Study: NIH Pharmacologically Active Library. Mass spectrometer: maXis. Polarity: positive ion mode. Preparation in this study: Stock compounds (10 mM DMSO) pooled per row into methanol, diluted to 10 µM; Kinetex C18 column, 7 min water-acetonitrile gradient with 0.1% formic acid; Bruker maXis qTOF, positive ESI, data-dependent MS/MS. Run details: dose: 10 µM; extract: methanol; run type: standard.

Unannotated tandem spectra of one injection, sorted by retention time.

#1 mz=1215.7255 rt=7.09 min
- (129.983 23%)
- (158.956 34%)
- (226.952 26%)
- (288.208 23%)
- (313.174 46%)
- (359.249 26%)
- (436.426 28%)
- (506.306 26%)
- (510.255 26%)
- (519.418 22%)
- (537.384 25%)
- (537.754 27%)
- (553.391 37%)
- (553.519 31%)
- (616.247 38%)
- (620.886 27%)
- (672.024 32%)
- (685.397 24%)
- (686.434 25%)
- (693.429 26%)
- (820.724 28%)
- (1215.743 100%)

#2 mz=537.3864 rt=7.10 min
- (201.097 60%)
- (206.193 48%)
- (227.048 52%)
- (258.970 51%)
- (272.158 66%)
- (303.008 62%)
- (315.153 66%)
- (316.175 58%)
- (335.222 65%)
- (349.343 54%)
- (369.206 100%)
- (393.356 58%)
- (424.967 52%)
- (425.435 62%)
- (463.452 58%)
- (477.330 63%)
- (495.104 58%)
- (495.343 52%)
- (497.379 54%)
- (525.833 49%)
- (535.273 51%)
- (535.324 97%)

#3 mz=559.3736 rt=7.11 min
- (151.073 17%)
- (158.061 20%)
- (193.186 16%)
- (226.955 18%)
- (247.139 18%)
- (247.239 20%)
- (285.239 17%)
- (310.292 22%)
- (311.176 25%)
- (343.999 18%)
- (345.052 17%)
- (489.108 20%)
- (505.329 18%)
- (513.952 26%)
- (517.455 20%)
- (519.363 16%)
- (538.390 16%)
- (556.331 23%)
- (556.463 17%)
- (556.496 18%)
- (557.468 33%)
- (559.379 100%)

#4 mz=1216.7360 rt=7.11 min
- (161.974 72%)
- (188.026 72%)
- (226.961 74%)
- (250.171 86%)
- (301.205 62%)
- (313.177 83%)
- (399.399 76%)
- (455.044 72%)
- (486.725 64%)
- (497.334 67%)
- (538.395 74%)
- (540.397 67%)
- (553.065 72%)
- (554.835 83%)
- (580.695 79%)
- (618.685 64%)
- (631.969 66%)
- (702.426 64%)
- (740.119 72%)
- (847.180 74%)
- (927.856 67%)
- (1216.740 100%)

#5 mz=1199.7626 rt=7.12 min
- (187.112 74%)
- (219.173 51%)
- (314.171 47%)
- (329.189 62%)
- (357.128 62%)
- (398.898 62%)
- (537.389 63%)
- (563.221 46%)
- (583.365 45%)
- (609.359 51%)
- (638.234 47%)
- (657.470 50%)
- (685.414 100%)
- (685.475 53%)
- (702.473 56%)
- (706.631 50%)
- (788.917 47%)
- (819.059 53%)
- (829.052 47%)
- (955.863 46%)
- (975.239 55%)
- (1144.131 53%)

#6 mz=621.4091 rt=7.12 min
- (154.968 35%)
- (163.118 42%)
- (204.818 36%)
- (242.951 38%)
- (260.173 38%)
- (283.068 38%)
- (283.259 34%)
- (314.221 49%)
- (323.078 38%)
- (334.188 51%)
- (340.339 41%)
- (390.267 33%)
- (434.162 37%)
- (515.438 40%)
- (519.404 47%)
- (534.651 33%)
- (576.353 46%)
- (577.345 47%)
- (580.461 34%)
- (591.944 46%)
- (618.497 38%)
- (621.415 100%)

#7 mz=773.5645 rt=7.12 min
- (58.916 46%)
- (131.069 63%)
- (146.987 40%)
- (147.071 37%)
- (163.109 36%)
- (182.978 52%)
- (185.114 43%)
- (203.139 58%)
- (219.174 100%)
- (220.172 38%)
- (243.951 39%)
- (313.177 39%)
- (368.360 39%)
- (369.304 35%)
- (387.214 48%)
- (399.236 44%)
- (432.153 43%)
- (541.327 44%)
- (550.255 43%)
- (553.381 57%)
- (722.347 33%)
- (759.774 38%)

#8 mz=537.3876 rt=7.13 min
- (71.105 67%)
- (134.993 81%)
- (140.074 84%)
- (200.110 69%)
- (221.121 78%)
- (253.189 76%)
- (280.085 66%)
- (281.042 72%)
- (282.091 72%)
- (283.028 78%)
- (299.070 93%)
- (309.111 75%)
- (369.206 93%)
- (420.172 66%)
- (475.978 73%)
- (481.024 63%)
- (505.271 63%)
- (507.255 61%)
- (516.455 70%)
- (520.188 63%)
- (535.302 100%)
- (535.369 76%)

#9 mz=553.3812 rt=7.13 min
- (50.942 20%)
- (95.090 23%)
- (105.913 22%)
- (117.962 22%)
- (147.117 30%)
- (203.183 21%)
- (243.128 22%)
- (245.190 19%)
- (252.993 24%)
- (301.146 21%)
- (312.156 25%)
- (313.177 100%)
- (314.180 31%)
- (385.195 18%)
- (388.205 19%)
- (403.199 19%)
- (433.362 22%)
- (509.405 24%)
- (535.494 20%)
- (551.398 28%)
- (551.502 19%)
- (551.647 20%)

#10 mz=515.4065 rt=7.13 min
- (133.096 46%)
- (143.019 100%)
- (161.027 54%)
- (165.087 50%)
- (173.128 46%)
- (191.106 45%)
- (197.117 50%)
- (206.096 45%)
- (246.773 47%)
- (256.146 45%)
- (265.147 54%)
- (267.091 46%)
- (276.953 52%)
- (324.188 50%)
- (327.112 69%)
- (344.169 45%)
- (365.173 48%)
- (401.143 51%)
- (405.789 50%)
- (433.246 57%)
- (440.252 46%)
- (473.272 48%)

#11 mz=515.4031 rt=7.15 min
- (108.110 36%)
- (109.102 36%)
- (111.044 31%)
- (115.019 30%)
- (121.064 32%)
- (133.034 36%)
- (143.016 100%)
- (147.148 31%)
- (167.069 31%)
- (187.137 34%)
- (202.933 33%)
- (219.211 31%)
- (247.155 35%)
- (249.976 30%)
- (273.177 30%)
- (292.172 30%)
- (307.201 29%)
- (315.185 31%)
- (328.218 36%)
- (347.396 41%)
- (363.179 29%)
- (513.413 46%)

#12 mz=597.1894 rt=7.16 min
- (118.000 28%)
- (121.028 93%)
- (139.041 28%)
- (149.032 100%)
- (173.047 31%)
- (224.082 31%)
- (225.144 31%)
- (273.101 29%)
- (319.996 36%)
- (320.991 55%)
- (321.000 44%)
- (322.003 36%)
- (323.002 56%)
- (340.009 32%)
- (341.004 28%)
- (365.985 49%)
- (366.976 31%)
- (382.009 49%)
- (382.999 37%)
- (384.993 33%)
- (589.385 30%)
- (595.382 51%)

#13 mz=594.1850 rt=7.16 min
- (47.012 35%)
- (78.033 22%)
- (97.031 30%)
- (121.030 61%)
- (149.034 100%)
- (150.035 30%)
- (202.098 23%)
- (259.176 25%)
- (319.996 35%)
- (320.993 42%)
- (322.996 37%)
- (333.188 24%)
- (335.342 23%)
- (336.993 34%)
- (338.017 40%)
- (339.001 49%)
- (340.012 23%)
- (341.013 70%)
- (367.995 26%)
- (381.998 50%)
- (561.362 23%)
- (579.258 24%)

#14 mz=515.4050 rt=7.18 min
- (93.025 65%)
- (102.061 68%)
- (116.026 53%)
- (143.015 100%)
- (145.108 49%)
- (146.919 50%)
- (150.133 53%)
- (161.126 64%)
- (194.100 55%)
- (205.151 55%)
- (217.138 69%)
- (228.141 56%)
- (263.003 62%)
- (287.266 51%)
- (350.251 72%)
- (354.766 56%)
- (400.697 53%)
- (406.302 58%)
- (470.282 56%)
- (472.360 51%)
- (513.405 81%)
- (513.442 60%)

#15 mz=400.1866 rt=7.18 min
- (133.092 19%)
- (154.065 28%)
- (194.099 26%)
- (197.120 44%)
- (201.806 21%)
- (205.197 30%)
- (210.979 21%)
- (221.071 20%)
- (232.112 33%)
- (250.122 29%)
- (254.107 53%)
- (260.095 24%)
- (278.118 60%)
- (283.262 18%)
- (296.125 100%)
- (297.133 19%)
- (338.170 26%)
- (339.191 22%)
- (340.133 18%)
- (355.141 25%)
- (358.145 55%)
- (359.234 19%)

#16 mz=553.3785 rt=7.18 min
- (66.998 85%)
- (109.104 80%)
- (115.963 66%)
- (131.085 81%)
- (135.120 72%)
- (161.083 72%)
- (162.103 66%)
- (216.092 75%)
- (267.118 68%)
- (273.170 65%)
- (279.320 65%)
- (303.087 65%)
- (313.184 100%)
- (314.167 74%)
- (340.325 65%)
- (354.196 68%)
- (357.066 72%)
- (368.153 75%)
- (427.231 72%)
- (550.640 80%)
- (551.404 89%)
- (551.627 65%)

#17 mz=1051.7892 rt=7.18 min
- (242.930 8%)
- (261.897 7%)
- (289.141 7%)
- (299.866 6%)
- (303.881 9%)
- (311.043 7%)
- (315.765 6%)
- (326.799 7%)
- (385.235 6%)
- (392.823 8%)
- (418.770 6%)
- (496.345 8%)
- (499.334 8%)
- (537.260 9%)
- (537.391 100%)
- (538.399 60%)
- (539.399 17%)
- (553.360 7%)
- (554.404 7%)
- (577.343 6%)
- (685.423 8%)
- (700.660 8%)

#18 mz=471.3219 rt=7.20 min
- (95.081 19%)
- (133.110 18%)
- (137.133 16%)
- (151.149 20%)
- (162.121 15%)
- (184.885 18%)
- (194.947 16%)
- (237.227 15%)
- (245.193 14%)
- (311.278 14%)
- (333.129 14%)
- (344.268 16%)
- (347.789 18%)
- (366.238 16%)
- (389.198 17%)
- (428.149 18%)
- (433.250 15%)
- (453.354 16%)
- (469.337 14%)
- (469.390 17%)
- (469.715 16%)
- (471.328 100%)

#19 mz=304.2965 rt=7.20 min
- (91.035 33%)
- (91.060 42%)
- (93.057 27%)
- (107.140 41%)
- (133.101 50%)
- (136.928 28%)
- (168.082 28%)
- (179.009 40%)
- (191.185 33%)
- (212.070 29%)
- (212.236 100%)
- (213.144 56%)
- (218.198 19%)
- (252.265 38%)
- (263.138 44%)
- (288.245 14%)
- (290.161 18%)

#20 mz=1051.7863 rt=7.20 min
- (136.007 3%)
- (184.889 4%)
- (195.100 4%)
- (226.948 4%)
- (233.098 4%)
- (307.106 4%)
- (343.014 4%)
- (352.905 5%)
- (369.208 8%)
- (394.695 5%)
- (461.341 5%)
- (464.300 4%)
- (482.427 4%)
- (495.808 4%)
- (518.134 3%)
- (525.418 4%)
- (528.081 4%)
- (536.926 3%)
- (537.395 100%)
- (537.460 7%)
- (538.396 35%)
- (539.401 20%)

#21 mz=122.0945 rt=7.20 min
- (94.064 58%)
- (106.069 42%)
- (107.073 100%)
- (108.071 38%)
- (122.093 51%)

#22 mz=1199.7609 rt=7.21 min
- (182.892 15%)
- (217.079 17%)
- (333.773 19%)
- (355.242 17%)
- (388.853 16%)
- (393.877 20%)
- (537.382 56%)
- (538.392 19%)
- (539.391 18%)
- (539.417 15%)
- (571.622 19%)
- (617.611 19%)
- (619.274 20%)
- (620.295 16%)
- (664.429 16%)
- (685.422 21%)
- (686.426 43%)
- (730.296 24%)
- (753.619 22%)
- (889.346 17%)
- (1111.498 19%)
- (1199.773 100%)

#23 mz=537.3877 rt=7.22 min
- (91.054 6%)
- (107.084 5%)
- (170.072 6%)
- (204.032 5%)
- (217.123 5%)
- (223.067 6%)
- (226.011 5%)
- (243.107 5%)
- (277.255 6%)
- (299.057 5%)
- (333.144 5%)
- (369.214 6%)
- (370.197 5%)
- (385.153 5%)
- (420.205 5%)
- (482.038 5%)
- (493.339 5%)
- (498.347 5%)
- (500.398 6%)
- (518.987 5%)
- (535.347 5%)
- (537.394 100%)

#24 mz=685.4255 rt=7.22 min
- (97.067 100%)
- (105.035 73%)
- (185.119 94%)
- (213.098 90%)
- (225.046 67%)
- (251.037 80%)
- (262.919 67%)
- (310.822 65%)
- (316.140 71%)
- (332.171 76%)
- (341.159 90%)
- (347.838 78%)
- (348.202 67%)
- (415.907 84%)
- (433.176 73%)
- (511.978 65%)
- (539.379 75%)
- (543.390 73%)
- (621.386 75%)
- (645.491 67%)
- (655.940 76%)
- (683.475 71%)

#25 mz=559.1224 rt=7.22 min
- (121.099 93%)
- (135.083 73%)
- (148.111 57%)
- (184.881 55%)
- (218.163 90%)
- (225.067 100%)
- (236.165 67%)
- (255.033 72%)
- (268.995 65%)
- (290.110 92%)
- (301.147 60%)
- (313.001 77%)
- (319.326 78%)
- (332.142 78%)
- (365.257 62%)
- (415.311 82%)
- (446.677 73%)
- (458.022 70%)
- (487.345 57%)
- (499.272 80%)
- (519.346 80%)
- (521.393 57%)

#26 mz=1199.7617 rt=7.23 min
- (173.023 25%)
- (203.149 27%)
- (284.819 38%)
- (301.216 24%)
- (331.732 26%)
- (359.184 25%)
- (377.856 29%)
- (380.907 26%)
- (398.266 26%)
- (426.207 23%)
- (504.672 24%)
- (537.391 100%)
- (538.376 73%)
- (545.796 29%)
- (579.368 24%)
- (685.408 42%)
- (685.456 25%)
- (686.400 48%)
- (686.544 28%)
- (687.453 26%)
- (1092.273 34%)
- (1186.610 24%)

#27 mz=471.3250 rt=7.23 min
- (135.122 34%)
- (154.011 50%)
- (164.933 36%)
- (168.896 36%)
- (177.161 49%)
- (184.892 49%)
- (186.109 37%)
- (202.846 45%)
- (207.863 47%)
- (209.199 36%)
- (224.100 41%)
- (233.152 36%)
- (251.154 47%)
- (273.177 46%)
- (283.071 49%)
- (308.810 42%)
- (365.207 53%)
- (389.391 39%)
- (397.084 34%)
- (430.141 49%)
- (469.293 38%)
- (471.328 100%)

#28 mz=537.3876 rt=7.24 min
- (121.099 4%)
- (129.989 8%)
- (143.094 5%)
- (184.896 5%)
- (207.037 9%)
- (225.049 8%)
- (226.044 7%)
- (266.988 7%)
- (267.017 5%)
- (282.063 7%)
- (285.011 9%)
- (286.006 5%)
- (299.928 5%)
- (311.770 5%)
- (353.309 5%)
- (355.063 8%)
- (369.204 7%)
- (375.345 5%)
- (429.220 5%)
- (449.537 5%)
- (456.481 5%)
- (537.392 100%)

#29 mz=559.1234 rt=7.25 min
- (96.884 76%)
- (163.116 64%)
- (173.078 83%)
- (177.161 52%)
- (213.165 65%)
- (220.941 64%)
- (225.038 73%)
- (231.838 59%)
- (262.164 65%)
- (266.994 60%)
- (280.152 56%)
- (283.049 60%)
- (285.030 100%)
- (301.240 79%)
- (309.196 78%)
- (356.075 65%)
- (455.346 68%)
- (519.379 95%)
- (535.987 56%)
- (536.614 67%)
- (556.449 54%)
- (557.363 59%)

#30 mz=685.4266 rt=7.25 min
- (115.003 20%)
- (117.094 25%)
- (173.110 19%)
- (174.083 21%)
- (185.135 18%)
- (187.104 29%)
- (209.084 20%)
- (259.025 18%)
- (265.260 23%)
- (285.091 22%)
- (290.158 22%)
- (341.170 19%)
- (343.364 20%)
- (350.147 19%)
- (448.298 19%)
- (471.905 19%)
- (524.392 19%)
- (575.145 21%)
- (634.885 21%)
- (653.337 25%)
- (683.432 18%)
- (685.432 100%)

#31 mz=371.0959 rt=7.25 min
- (100.110 34%)
- (104.884 35%)
- (133.011 39%)
- (142.065 34%)
- (149.040 37%)
- (149.072 49%)
- (184.859 49%)
- (196.978 48%)
- (207.025 44%)
- (207.054 41%)
- (248.995 57%)
- (250.973 97%)
- (251.968 34%)
- (257.266 41%)
- (265.030 35%)
- (278.971 41%)
- (281.096 41%)
- (355.204 43%)
- (368.387 100%)
- (368.416 43%)
- (369.292 36%)
- (369.385 60%)

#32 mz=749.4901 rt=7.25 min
- (158.968 81%)
- (193.139 69%)
- (203.092 100%)
- (231.172 49%)
- (242.077 62%)
- (255.927 49%)
- (259.166 68%)
- (270.977 63%)
- (378.231 68%)
- (500.295 62%)
- (531.476 56%)
- (540.711 49%)
- (561.362 47%)
- (568.377 88%)
- (590.072 60%)
- (618.992 69%)
- (629.390 71%)
- (638.692 59%)
- (680.112 54%)
- (709.396 50%)
- (713.388 57%)
- (747.317 65%)

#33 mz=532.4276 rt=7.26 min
- (83.089 23%)
- (104.992 24%)
- (115.022 27%)
- (117.066 27%)
- (121.101 31%)
- (140.069 26%)
- (143.015 100%)
- (161.026 36%)
- (171.099 27%)
- (212.157 25%)
- (219.031 29%)
- (261.089 25%)
- (273.239 24%)
- (275.752 24%)
- (279.210 29%)
- (281.159 24%)
- (332.211 27%)
- (404.803 30%)
- (444.123 27%)
- (486.295 35%)
- (501.306 25%)
- (509.337 32%)

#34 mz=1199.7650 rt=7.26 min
- (170.990 25%)
- (219.175 45%)
- (226.958 29%)
- (279.210 23%)
- (343.755 27%)
- (403.135 21%)
- (420.829 21%)
- (448.812 22%)
- (501.801 24%)
- (515.835 25%)
- (537.395 100%)
- (538.385 49%)
- (538.415 48%)
- (563.236 21%)
- (663.455 26%)
- (685.427 40%)
- (685.451 48%)
- (685.527 21%)
- (686.439 63%)
- (687.414 28%)
- (687.582 21%)
- (730.281 22%)

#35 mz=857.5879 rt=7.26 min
- (107.966 19%)
- (138.009 22%)
- (146.941 29%)
- (243.139 22%)
- (245.078 17%)
- (247.201 25%)
- (261.884 21%)
- (292.890 24%)
- (340.380 19%)
- (342.259 18%)
- (343.125 19%)
- (360.313 19%)
- (429.427 17%)
- (430.925 20%)
- (476.005 20%)
- (477.304 17%)
- (727.508 19%)
- (744.486 20%)
- (755.494 100%)
- (756.498 27%)
- (756.547 22%)
- (757.484 22%)

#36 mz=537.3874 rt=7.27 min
- (123.120 4%)
- (130.996 4%)
- (194.114 4%)
- (199.129 4%)
- (207.042 4%)
- (245.745 3%)
- (297.812 5%)
- (318.788 4%)
- (327.331 4%)
- (336.914 4%)
- (357.071 4%)
- (369.201 7%)
- (370.208 5%)
- (373.758 4%)
- (410.747 5%)
- (476.373 4%)
- (485.062 3%)
- (497.001 3%)
- (534.900 4%)
- (535.304 4%)
- (535.365 5%)
- (537.391 100%)

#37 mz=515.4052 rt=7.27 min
- (89.005 57%)
- (103.023 45%)
- (115.023 56%)
- (133.032 53%)
- (143.016 100%)
- (158.981 56%)
- (161.025 61%)
- (163.105 41%)
- (175.108 42%)
- (179.036 61%)
- (204.032 42%)
- (230.114 48%)
- (239.141 44%)
- (309.188 53%)
- (313.269 61%)
- (321.220 43%)
- (398.409 43%)
- (456.319 42%)
- (511.802 50%)
- (513.249 42%)
- (513.374 43%)
- (515.409 69%)

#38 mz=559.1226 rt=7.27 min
- (159.111 31%)
- (191.185 42%)
- (218.884 37%)
- (225.162 30%)
- (235.117 28%)
- (238.120 34%)
- (262.115 31%)
- (262.177 36%)
- (283.054 29%)
- (319.144 39%)
- (328.744 28%)
- (339.286 34%)
- (395.023 39%)
- (411.401 34%)
- (448.285 31%)
- (473.749 33%)
- (515.347 30%)
- (517.337 32%)
- (519.362 31%)
- (544.401 42%)
- (557.459 29%)
- (559.127 100%)

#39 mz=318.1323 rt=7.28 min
- (70.939 10%)
- (74.935 9%)
- (105.068 9%)
- (105.090 10%)
- (114.009 67%)
- (115.054 9%)
- (116.008 22%)
- (119.081 10%)
- (128.097 11%)
- (133.102 26%)
- (135.098 11%)
- (138.092 19%)
- (139.098 9%)
- (141.021 100%)
- (142.029 16%)
- (143.016 40%)
- (143.079 16%)
- (161.099 37%)
- (178.120 16%)
- (179.127 10%)
- (186.117 11%)
- (245.050 10%)

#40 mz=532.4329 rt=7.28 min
- (104.992 64%)
- (109.098 93%)
- (110.106 84%)
- (120.085 64%)
- (133.034 72%)
- (147.114 72%)
- (184.880 83%)
- (232.147 72%)
- (252.189 78%)
- (262.161 76%)
- (340.280 72%)
- (370.214 67%)
- (399.272 86%)
- (418.114 74%)
- (455.248 66%)
- (472.303 71%)
- (487.313 76%)
- (493.341 67%)
- (493.421 66%)
- (494.378 100%)
- (514.846 81%)
- (530.453 98%)

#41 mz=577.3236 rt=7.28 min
- (122.047 35%)
- (147.119 35%)
- (196.947 47%)
- (222.939 36%)
- (240.961 100%)
- (241.955 52%)
- (242.914 36%)
- (242.957 34%)
- (249.035 34%)
- (251.059 43%)
- (264.162 37%)
- (273.097 36%)
- (297.167 41%)
- (304.166 35%)
- (376.305 42%)
- (409.143 48%)
- (410.167 45%)
- (439.274 43%)
- (535.360 41%)
- (537.388 34%)
- (575.374 45%)
- (575.541 65%)

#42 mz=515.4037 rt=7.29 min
- (89.007 19%)
- (114.142 17%)
- (115.029 19%)
- (133.060 17%)
- (143.016 100%)
- (147.047 20%)
- (163.111 37%)
- (172.856 21%)
- (175.103 17%)
- (179.042 16%)
- (202.127 19%)
- (223.133 20%)
- (248.123 33%)
- (250.130 19%)
- (256.204 16%)
- (262.274 23%)
- (266.136 20%)
- (307.037 26%)
- (310.163 17%)
- (322.188 23%)
- (347.219 21%)
- (513.408 22%)

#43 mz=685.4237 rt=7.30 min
- (86.868 76%)
- (117.096 81%)
- (184.895 63%)
- (207.069 83%)
- (224.127 64%)
- (226.949 83%)
- (227.129 68%)
- (229.158 73%)
- (245.134 70%)
- (250.190 64%)
- (268.982 73%)
- (286.134 100%)
- (399.280 75%)
- (405.685 70%)
- (407.909 78%)
- (444.257 73%)
- (450.860 85%)
- (497.290 76%)
- (538.419 63%)
- (637.365 68%)
- (647.425 80%)
- (683.432 64%)

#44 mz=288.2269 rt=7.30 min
- (72.965 17%)
- (117.961 17%)
- (144.076 16%)
- (161.099 18%)
- (172.109 18%)
- (188.108 16%)
- (216.145 16%)
- (217.137 19%)
- (230.153 25%)
- (232.163 30%)
- (236.251 16%)
- (243.153 25%)
- (250.766 16%)
- (257.924 18%)
- (258.185 73%)
- (259.198 34%)
- (263.148 19%)
- (266.715 18%)
- (272.201 100%)
- (273.206 40%)
- (280.952 21%)
- (286.206 21%)

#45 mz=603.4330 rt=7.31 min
- (133.080 28%)
- (145.062 28%)
- (156.890 28%)
- (165.087 27%)
- (165.161 30%)
- (189.056 26%)
- (219.176 30%)
- (228.137 30%)
- (229.128 39%)
- (234.952 29%)
- (256.118 31%)
- (316.108 28%)
- (430.219 25%)
- (489.315 25%)
- (517.359 41%)
- (517.384 32%)
- (537.393 62%)
- (542.333 33%)
- (546.396 32%)
- (601.455 35%)
- (601.860 32%)
- (603.438 100%)

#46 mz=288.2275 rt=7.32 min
- (148.111 3%)
- (174.088 10%)
- (176.104 4%)
- (185.115 5%)
- (202.120 5%)
- (216.134 5%)
- (217.145 4%)
- (230.154 13%)
- (231.171 4%)
- (232.167 11%)
- (245.175 7%)
- (256.173 8%)
- (257.175 4%)
- (258.184 26%)
- (259.188 4%)
- (260.184 5%)
- (263.152 5%)
- (272.199 97%)
- (273.206 46%)
- (274.210 12%)
- (275.171 4%)
- (288.232 100%)

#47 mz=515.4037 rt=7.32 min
- (106.994 26%)
- (115.029 32%)
- (123.047 33%)
- (133.029 27%)
- (134.092 28%)
- (143.014 100%)
- (144.019 29%)
- (159.109 29%)
- (161.028 26%)
- (175.110 54%)
- (177.161 28%)
- (184.808 28%)
- (184.889 28%)
- (193.111 27%)
- (200.071 28%)
- (248.132 46%)
- (266.139 30%)
- (303.160 32%)
- (404.203 33%)
- (456.303 30%)
- (512.523 43%)
- (513.274 32%)

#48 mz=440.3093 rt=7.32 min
- (45.979 17%)
- (107.084 20%)
- (152.171 17%)
- (174.092 25%)
- (177.095 22%)
- (190.122 16%)
- (195.130 18%)
- (230.152 54%)
- (233.156 31%)
- (244.173 17%)
- (245.175 67%)
- (246.182 31%)
- (263.161 18%)
- (273.213 17%)
- (326.270 17%)
- (327.166 17%)
- (366.240 18%)
- (384.256 33%)
- (394.299 17%)
- (395.320 28%)
- (422.303 26%)
- (440.316 100%)

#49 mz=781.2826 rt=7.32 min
- (121.028 35%)
- (139.041 28%)
- (149.034 69%)
- (191.139 61%)
- (320.997 26%)
- (321.998 30%)
- (322.998 48%)
- (339.009 32%)
- (341.011 40%)
- (471.099 30%)
- (472.103 24%)
- (473.104 26%)
- (537.403 25%)
- (612.106 30%)
- (666.164 58%)
- (667.170 95%)
- (668.164 85%)
- (669.162 100%)
- (671.160 26%)
- (723.232 34%)
- (724.236 73%)
- (726.233 27%)

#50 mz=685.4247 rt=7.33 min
- (133.085 14%)
- (149.108 15%)
- (149.137 16%)
- (172.134 15%)
- (184.886 17%)
- (189.023 15%)
- (225.108 17%)
- (228.243 14%)
- (250.171 17%)
- (294.855 17%)
- (301.146 14%)
- (361.228 18%)
- (412.201 14%)
- (449.086 14%)
- (454.370 14%)
- (465.322 14%)
- (575.322 14%)
- (629.066 16%)
- (629.340 17%)
- (682.487 14%)
- (683.407 27%)
- (685.432 100%)

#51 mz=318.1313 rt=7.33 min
- (51.040 13%)
- (93.073 12%)
- (104.984 15%)
- (105.070 12%)
- (114.011 75%)
- (116.008 23%)
- (120.082 12%)
- (120.882 16%)
- (133.103 30%)
- (141.020 100%)
- (142.024 13%)
- (143.018 66%)
- (143.078 18%)
- (150.055 12%)
- (161.096 30%)
- (162.101 13%)
- (163.095 14%)
- (169.082 16%)
- (178.124 25%)
- (179.127 13%)
- (188.146 12%)
- (276.119 13%)

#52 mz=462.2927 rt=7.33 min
- (67.899 47%)
- (119.053 35%)
- (119.083 44%)
- (121.026 37%)
- (123.846 38%)
- (139.036 45%)
- (142.985 41%)
- (149.033 41%)
- (195.041 39%)
- (220.170 41%)
- (247.011 45%)
- (260.186 38%)
- (263.079 42%)
- (264.030 41%)
- (265.056 38%)
- (265.092 40%)
- (285.067 38%)
- (330.085 38%)
- (332.215 36%)
- (345.063 39%)
- (362.205 41%)
- (462.291 100%)

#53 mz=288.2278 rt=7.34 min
- (55.057 5%)
- (118.132 5%)
- (165.127 5%)
- (186.117 6%)
- (195.138 5%)
- (195.901 5%)
- (200.105 5%)
- (229.948 5%)
- (230.156 9%)
- (242.150 6%)
- (245.171 6%)
- (245.199 6%)
- (257.172 7%)
- (258.185 23%)
- (259.187 8%)
- (260.063 5%)
- (263.150 7%)
- (272.200 95%)
- (273.204 40%)
- (274.214 14%)
- (276.171 5%)
- (288.231 100%)

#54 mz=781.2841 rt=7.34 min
- (121.029 22%)
- (139.041 19%)
- (149.034 53%)
- (191.143 44%)
- (320.996 44%)
- (322.998 46%)
- (339.005 25%)
- (341.010 45%)
- (415.035 19%)
- (417.041 21%)
- (472.096 27%)
- (473.104 35%)
- (518.072 30%)
- (666.166 42%)
- (667.166 76%)
- (668.168 50%)
- (669.164 100%)
- (670.164 20%)
- (671.161 23%)
- (723.227 31%)
- (724.230 27%)
- (725.227 23%)

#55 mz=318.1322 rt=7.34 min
- (91.915 11%)
- (114.010 62%)
- (115.007 9%)
- (116.009 12%)
- (118.082 9%)
- (119.027 11%)
- (123.076 10%)
- (128.004 9%)
- (133.105 18%)
- (140.836 8%)
- (140.952 10%)
- (141.021 100%)
- (142.025 30%)
- (143.018 26%)
- (161.095 41%)
- (162.100 10%)
- (173.039 9%)
- (178.120 14%)
- (179.126 10%)
- (189.151 10%)
- (211.022 10%)
- (289.165 13%)

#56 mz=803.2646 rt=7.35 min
- (125.060 14%)
- (156.113 12%)
- (204.783 13%)
- (228.145 81%)
- (229.150 19%)
- (230.797 12%)
- (236.161 12%)
- (237.054 20%)
- (247.139 14%)
- (275.115 100%)
- (276.118 36%)
- (291.172 12%)
- (293.117 12%)
- (295.122 14%)
- (361.241 12%)
- (374.944 17%)
- (414.272 13%)
- (537.380 13%)
- (549.130 12%)
- (553.392 13%)
- (784.556 14%)
- (801.255 18%)

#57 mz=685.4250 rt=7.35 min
- (109.098 15%)
- (121.094 15%)
- (184.105 12%)
- (281.189 17%)
- (318.163 11%)
- (336.173 14%)
- (383.241 12%)
- (465.274 17%)
- (471.217 12%)
- (511.455 17%)
- (519.335 13%)
- (543.347 12%)
- (569.373 14%)
- (571.322 14%)
- (613.403 14%)
- (629.389 14%)
- (631.183 13%)
- (634.899 14%)
- (681.950 19%)
- (683.410 13%)
- (683.458 12%)
- (685.431 100%)

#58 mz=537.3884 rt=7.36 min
- (119.084 2%)
- (140.990 1%)
- (149.108 1%)
- (151.149 1%)
- (158.024 2%)
- (192.092 1%)
- (243.169 2%)
- (252.920 1%)
- (253.136 1%)
- (257.218 2%)
- (283.343 2%)
- (369.207 2%)
- (370.212 4%)
- (400.179 2%)
- (461.047 2%)
- (488.818 2%)
- (496.294 8%)
- (497.297 2%)
- (499.343 2%)
- (512.942 1%)
- (535.582 1%)
- (537.394 100%)

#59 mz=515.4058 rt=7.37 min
- (63.940 4%)
- (95.083 6%)
- (101.062 4%)
- (105.001 13%)
- (108.005 4%)
- (113.137 5%)
- (114.926 5%)
- (115.020 28%)
- (116.026 8%)
- (117.025 6%)
- (117.122 5%)
- (133.032 6%)
- (137.129 4%)
- (143.017 100%)
- (143.051 4%)
- (144.019 19%)
- (147.973 5%)
- (167.085 4%)
- (184.175 5%)
- (239.235 6%)
- (259.259 4%)
- (418.460 4%)

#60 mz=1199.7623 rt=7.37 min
- (139.867 4%)
- (175.085 4%)
- (219.162 5%)
- (219.181 8%)
- (455.342 4%)
- (537.393 100%)
- (537.564 5%)
- (538.389 44%)
- (539.398 11%)
- (553.809 5%)
- (554.123 4%)
- (572.375 4%)
- (582.529 4%)
- (601.274 4%)
- (685.436 22%)
- (686.421 6%)
- (686.448 12%)
- (697.429 4%)
- (921.614 4%)
- (1189.787 4%)
- (1197.371 4%)
- (1199.777 40%)

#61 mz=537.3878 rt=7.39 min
- (97.008 2%)
- (107.045 4%)
- (107.082 2%)
- (121.101 2%)
- (183.008 2%)
- (204.134 2%)
- (217.103 2%)
- (219.178 2%)
- (250.065 2%)
- (277.172 2%)
- (310.191 2%)
- (346.670 3%)
- (349.366 2%)
- (367.425 2%)
- (385.231 2%)
- (403.123 2%)
- (459.779 2%)
- (496.295 35%)
- (497.293 10%)
- (498.302 5%)
- (535.428 2%)
- (537.392 100%)

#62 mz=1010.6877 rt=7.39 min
- (95.954 2%)
- (160.995 2%)
- (228.189 2%)
- (391.897 2%)
- (393.483 2%)
- (448.757 2%)
- (454.850 2%)
- (469.690 2%)
- (474.313 2%)
- (485.492 2%)
- (495.249 2%)
- (496.296 32%)
- (497.297 14%)
- (498.294 5%)
- (499.414 2%)
- (521.125 2%)
- (536.375 2%)
- (537.394 100%)
- (538.400 32%)
- (539.394 14%)
- (540.703 2%)
- (883.539 2%)

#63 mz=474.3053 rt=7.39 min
- (133.105 7%)
- (137.131 8%)
- (163.146 9%)
- (180.026 7%)
- (191.144 8%)
- (223.237 9%)
- (240.137 8%)
- (250.063 100%)
- (251.065 22%)
- (252.069 7%)
- (277.139 9%)
- (306.122 51%)
- (307.129 31%)
- (355.257 7%)
- (359.951 7%)
- (362.187 58%)
- (363.192 16%)
- (395.356 9%)
- (395.823 9%)
- (418.253 9%)
- (471.364 26%)
- (472.360 20%)
